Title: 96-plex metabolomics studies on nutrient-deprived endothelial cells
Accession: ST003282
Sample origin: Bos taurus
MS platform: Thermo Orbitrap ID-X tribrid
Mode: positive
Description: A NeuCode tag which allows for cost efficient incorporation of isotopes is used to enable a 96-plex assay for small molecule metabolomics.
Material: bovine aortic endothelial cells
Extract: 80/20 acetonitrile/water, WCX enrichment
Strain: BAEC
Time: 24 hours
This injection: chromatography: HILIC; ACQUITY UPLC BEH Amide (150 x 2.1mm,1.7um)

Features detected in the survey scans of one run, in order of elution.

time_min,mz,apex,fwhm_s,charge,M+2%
18.65,245.306,2.1e5,16,-,-
18.65,244.303,1.2e5,16,-,-
18.65,250.199,1.2e5,6,-,-
18.66,261.354,1.8e5,6,-,-
18.66,251.202,1.5e5,8,1,20
18.68,296.282,9.5e5,11,1,-
18.68,297.351,3.3e5,5,-,-
18.68,303.297,3.0e5,8,-,-
18.68,293.234,2.9e5,9,-,-
18.68,296.300,2.7e5,6,-,-
18.68,294.243,1.7e5,6,-,-
18.68,294.332,1.2e5,19,-,-
18.68,293.237,1.2e5,6,-,-
18.68,250.205,2.6e5,9,-,-
18.68,251.208,2.0e5,4,-,-
18.68,249.195,1.3e5,11,-,-
18.69,256.236,1.8e5,11,-,-
18.69,258.235,1.5e5,8,-,-
18.71,303.288,4.6e5,9,-,-
18.71,297.305,2.4e5,11,-,-
18.71,301.282,2.1e5,11,1,-
18.71,295.323,1.3e5,8,-,-
18.71,294.272,1.2e5,11,-,-
18.71,252.298,5.2e5,2,-,-
18.71,247.183,1.2e5,11,-,-
18.72,254.312,3.9e5,9,-,-
18.72,261.354,3.0e5,5,-,-
18.73,299.206,8.5e5,6,-,-
18.73,297.348,3.6e5,14,1,-
18.73,300.352,2.0e5,8,-,-
18.73,297.286,1.4e5,5,-,-
18.73,303.328,1.3e5,25,-,-
18.73,254.224,6.0e5,5,-,-
18.73,253.301,2.3e5,4,-,-
18.73,250.199,1.7e5,9,-,-
18.73,255.316,1.2e5,3,-,-
18.74,254.311,1.7e5,3,-,-
18.74,251.202,1.6e5,5,-,-
18.76,301.358,3.1e5,8,-,-
18.76,301.332,1.5e5,6,-,-
